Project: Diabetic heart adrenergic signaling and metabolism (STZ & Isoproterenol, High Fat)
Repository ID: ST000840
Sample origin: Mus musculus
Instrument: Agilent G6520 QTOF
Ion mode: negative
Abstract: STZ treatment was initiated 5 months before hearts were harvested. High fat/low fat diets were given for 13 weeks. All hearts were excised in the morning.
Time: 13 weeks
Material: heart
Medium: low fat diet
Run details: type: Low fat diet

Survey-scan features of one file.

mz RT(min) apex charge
1065.075 21.61 6.1e3 -
502.973 21.62 2.3e4 1
580.948 21.62 5.7e3 1
562.937 21.67 5.5e3 -
404.980 21.72 6.5e3 1
446.946 21.79 2.3e4 1
134.886 21.80 1.7e4 -
195.894 21.80 8.3e3 -
136.883 21.80 6.0e3 1
194.894 21.82 4.9e4 -
176.885 21.82 1.1e4 -
116.921 21.82 7.6e3 -
273.869 21.82 6.5e3 -
272.869 21.84 2.6e4 -
350.844 21.84 5.7e3 1
196.893 21.84 4.8e3 -
289.053 21.97 6.7e4 1
271.043 21.97 5.6e4 1
405.054 21.97 6.0e3 1
155.036 21.97 5.1e3 -
336.002 21.99 6.1e3 -
662.131 22.00 2.9e4 1
358.019 22.00 1.0e4 1
597.122 22.00 5.1e3 -
435.995 22.00 4.9e3 -
298.055 22.02 1.4e5 1
330.559 22.02 9.8e3 2
320.036 22.02 6.0e3 1
232.912 22.12 1.5e4 -
665.042 22.14 5.9e3 1
286.898 22.14 4.8e3 -
205.024 22.15 1.8e4 1
129.011 22.27 6.4e3 -
191.009 22.30 1.8e5 1
294.979 22.30 3.2e4 -
197.028 22.30 1.9e4 -
111.001 22.33 3.8e4 -
371.958 22.33 8.8e3 -
372.954 22.35 3.8e4 1
450.929 22.35 6.2e3 -
293.982 22.37 7.8e3 -
172.996 22.37 5.1e3 -
742.040 22.40 5.9e3 1
426.003 23.96 8.1e4 1
447.984 23.96 9.3e3 1
338.973 24.14 1.3e4 1
308.492 24.62 1.3e4 -
260.500 24.62 7.2e3 2
208.523 24.62 5.8e3 2
462.047 24.64 9.3e4 1
230.517 24.64 2.8e4 2
484.028 24.64 1.2e4 1
292.877 24.66 6.0e3 -
522.011 24.66 5.0e3 1
134.038 24.67 5.3e3 -
172.947 25.87 1.5e4 -
154.938 25.95 1.0e4 -
336.883 26.02 5.7e3 -
426.004 26.17 2.5e4 1
258.908 26.40 7.3e3 -
286.898 26.56 8.5e3 1
232.912 26.61 2.5e4 -
208.923 26.63 5.7e3 -
271.087 26.84 1.0e4 1
59.010 26.84 9.7e3 -
325.017 26.84 8.8e3 1
289.043 26.84 6.8e3 1
211.068 26.86 3.3e4 1
93.028 26.86 2.3e4 1
611.290 26.89 4.6e3 1
611.287 26.91 4.8e3 1
248.960 26.96 5.7e3 -
637.304 26.99 2.7e4 1
567.264 27.03 4.8e3 1
285.084 27.04 1.3e4 1
591.266 27.06 7.1e3 1
593.279 27.11 1.0e4 1
643.294 27.13 1.6e4 1
617.281 27.13 6.2e3 1
265.134 27.19 1.0e4 1
619.294 27.21 2.1e4 1
519.089 27.24 1.2e4 1
465.110 27.28 9.2e3 -
421.208 27.31 1.3e4 1
279.219 27.31 1.1e4 1
293.165 27.33 4.7e3 1
325.169 27.38 4.7e3 1
405.138 27.41 6.1e4 1
255.220 27.41 2.2e4 1
441.114 27.43 7.7e4 1
595.295 27.43 4.9e3 -
281.234 27.46 1.2e4 1
621.309 27.52 3.6e4 1
283.250 27.71 1.2e4 1
923.472 27.71 6.1e3 -
515.130 27.79 6.9e3 1
713.159 27.89 4.8e3 -
885.518 28.07 3.4e5 1
911.531 28.17 7.5e3 -
888.526 28.22 1.2e4 1
635.183 28.40 4.1e4 1
599.207 28.40 2.1e4 1
331.252 28.40 4.6e3 -
835.502 29.05 5.0e4 1
834.499 29.18 9.0e4 -
763.482 29.28 2.7e4 -
762.479 29.45 5.6e4 -
788.494 29.75 4.0e4 1
793.279 29.76 6.0e3 -
829.255 29.80 5.5e3 -
894.556 29.91 1.3e4 -
895.557 29.96 7.5e3 -
790.502 30.03 6.6e3 -
892.573 30.16 6.6e3 -
864.539 30.26 4.4e3 1
862.521 30.28 1.8e4 -
861.518 30.38 3.3e4 -
863.524 30.38 5.7e3 -
775.518 30.41 8.5e3 -
794.521 31.39 1.4e4 -
796.518 31.44 5.2e3 -
810.498 31.54 1.1e4 -
738.478 31.59 1.2e4 -
811.501 31.62 5.7e3 -
739.481 31.64 5.6e3 -
795.524 31.79 6.9e3 -
746.484 31.80 7.9e4 -
747.487 31.90 3.8e4 -
888.536 31.94 6.9e3 -
765.497 32.00 1.0e4 -
764.494 32.08 2.1e4 -
772.499 32.37 4.2e4 1
774.506 32.43 6.5e3 -
715.484 32.43 4.8e3 -
818.558 32.45 1.1e4 -
714.481 32.48 1.0e4 -
699.470 32.55 5.8e3 -
871.557 32.57 8.9e3 -
819.561 32.62 5.5e3 -
820.539 32.65 2.1e4 -
740.495 32.66 1.1e4 -
821.542 32.70 9.9e3 -
868.561 32.71 1.0e4 -
741.498 32.71 5.1e3 -
776.498 32.75 5.8e3 1
869.565 32.78 6.0e3 -
870.555 32.90 1.7e4 -
722.485 32.91 1.7e4 -
723.486 33.03 9.0e3 -
748.499 33.10 1.8e4 -
749.500 33.21 1.0e4 -
844.557 33.56 1.6e4 1
822.535 33.68 6.8e3 1
846.554 33.69 2.3e4 1
848.548 33.74 4.4e3 -
725.486 33.76 5.4e3 -
